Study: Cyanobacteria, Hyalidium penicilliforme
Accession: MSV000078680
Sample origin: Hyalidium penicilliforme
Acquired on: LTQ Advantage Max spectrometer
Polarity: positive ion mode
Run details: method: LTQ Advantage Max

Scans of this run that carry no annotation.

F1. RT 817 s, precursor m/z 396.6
```text
    361.3: 100.00
    300.6: 64.94
    317.7: 58.64
    378.1: 52.73
    364.2: 51.03
    379.3: 44.34
    282.8: 41.31
    365.1: 38.23
    380.2: 35.60
    360.5: 25.02
    363.4: 20.42
    295.8: 19.93
    325.3: 19.64
    387.4: 16.56
    299.3: 16.03
    254.0: 16.00
    318.7: 14.58
    184.1: 13.50
    243.2: 13.09
    376.4: 12.79
    356.1: 12.51
    191.1: 11.90
    280.5: 11.74
    324.1: 11.46
    386.8: 11.10
    171.0: 10.95
    228.4: 10.50
    346.1: 10.50
    207.8: 10.44
    226.7: 10.35
    296.9: 10.21
    148.0: 10.05
    190.2: 10.00
    183.1: 9.00
    207.0: 8.87
    185.1: 8.59
```

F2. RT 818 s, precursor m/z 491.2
```text
    391.1: 100.00
    373.2: 49.98
    257.1: 26.15
    357.1: 12.85
    473.0: 10.43
    375.2: 8.29
    156.9: 6.26
    355.0: 3.41
    311.2: 2.65
    321.1: 2.26
    374.4: 2.07
```

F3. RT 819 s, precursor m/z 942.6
```text
    828.3: 100.00
    923.9: 53.56
    827.5: 52.83
    826.4: 16.10
    759.1: 15.76
    825.3: 10.16
    888.6: 9.45
    862.5: 8.60
    518.3: 8.59
    901.2: 8.45
    726.3: 8.15
    829.1: 6.67
    593.1: 6.55
    919.8: 5.27
    855.2: 4.56
    583.4: 3.39
    735.9: 2.07
```

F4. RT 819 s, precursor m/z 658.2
```text
    626.3: 100.00
    555.3: 96.58
    640.0: 69.19
    625.6: 55.76
    639.1: 51.42
    491.1: 38.01
    549.3: 33.15
    492.2: 24.01
    188.2: 20.13
    627.3: 20.09
    629.3: 17.60
    640.7: 17.18
    559.4: 16.66
    402.3: 16.20
    619.7: 15.48
    205.1: 15.20
    554.7: 13.77
    529.2: 12.13
    601.5: 11.85
    615.5: 11.45
    539.1: 11.27
    643.0: 10.19
    388.3: 10.14
    311.1: 9.70
    528.1: 9.69
    614.3: 9.53
    569.2: 9.52
    459.7: 9.52
    538.2: 9.41
    413.3: 9.30
    522.1: 9.22
    385.1: 8.87
    393.4: 7.79
    397.4: 7.77
    648.4: 7.67
    550.2: 7.61
```

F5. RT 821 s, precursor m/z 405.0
```text
    389.2: 100.00
    387.5: 97.02
    362.6: 88.57
    226.9: 71.09
    386.6: 57.81
    382.6: 56.05
    207.2: 50.63
    199.0: 44.87
    396.4: 43.53
    204.8: 42.65
    388.3: 41.58
    347.6: 41.24
    399.6: 37.38
    369.4: 31.67
    372.3: 30.86
    395.6: 30.79
    254.0: 30.03
    280.2: 29.20
    334.3: 26.86
    227.8: 23.95
    328.2: 19.89
    304.6: 19.64
    361.1: 18.90
    263.2: 18.54
    288.0: 15.26
    377.7: 15.09
    375.5: 14.55
    315.7: 13.53
    137.0: 13.46
    273.0: 13.20
    324.1: 11.54
    374.8: 11.40
    216.1: 10.70
```

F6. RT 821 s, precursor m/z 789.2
```text
    756.2: 100.00
    562.1: 57.47
    561.3: 54.79
    560.4: 15.42
    757.3: 12.23
    376.0: 6.81
    559.5: 5.38
    377.0: 5.10
    563.0: 4.25
    375.1: 3.17
    374.0: 2.44
    661.3: 2.35
```

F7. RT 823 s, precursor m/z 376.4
```text
    344.1: 100.00
    344.8: 31.25
    358.3: 25.85
    360.2: 16.78
    321.0: 12.55
    361.6: 7.31
    348.3: 6.90
    154.0: 6.88
    227.1: 5.66
    364.5: 5.29
    296.9: 5.14
    339.9: 4.91
    368.1: 4.22
    363.9: 4.15
    170.0: 3.73
    188.1: 3.71
    206.0: 3.35
    175.0: 3.29
    206.7: 3.29
    253.0: 3.19
    328.5: 3.00
    376.1: 3.00
    308.4: 2.88
    326.2: 2.51
    171.2: 2.49
    189.8: 2.12
    369.1: 2.08
```

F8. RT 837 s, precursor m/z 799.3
```text
    767.4: 100.00
    559.1: 85.89
    374.0: 11.93
```

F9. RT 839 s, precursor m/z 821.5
```text
    763.4: 100.00
    704.3: 60.89
    764.4: 50.73
    705.3: 26.90
    762.7: 26.71
    749.4: 25.46
    549.3: 24.69
    561.4: 20.47
    789.4: 18.33
    581.2: 15.70
    715.5: 15.52
    690.3: 15.04
    699.4: 11.49
    550.3: 11.33
    750.5: 10.75
    748.6: 9.49
    691.2: 9.43
    790.5: 8.69
    722.3: 8.11
    582.3: 6.35
    562.4: 6.34
    736.4: 5.89
    720.3: 5.61
    480.2: 4.37
    559.5: 3.73
    737.3: 3.67
    777.6: 3.63
    520.2: 3.61
    723.3: 3.21
    503.4: 3.12
    716.5: 2.75
    778.4: 2.65
    776.4: 2.56
    700.5: 2.54
    672.3: 2.45
    721.4: 2.25
```

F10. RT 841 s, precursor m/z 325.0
```text
    306.8: 100.00
    209.0: 24.91
    292.9: 16.74
    275.0: 10.20
    195.0: 5.71
    292.2: 4.86
    310.2: 3.04
    274.3: 2.47
    267.0: 2.33
    289.1: 2.06
    190.5: 2.04
```

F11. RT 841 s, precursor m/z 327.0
```text
    308.7: 100.00
    259.0: 61.47
    258.0: 26.03
    276.8: 17.69
    291.2: 14.25
    295.0: 9.41
    251.0: 9.20
    276.2: 7.90
    294.4: 6.56
    233.0: 5.28
    203.0: 5.09
    194.8: 4.95
    270.7: 3.64
    249.0: 2.05
```

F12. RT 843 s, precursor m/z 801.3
```text
    768.2: 100.00
    560.1: 83.35
    559.1: 34.50
    769.3: 27.27
    561.1: 13.13
    374.1: 8.44
    375.1: 6.32
```
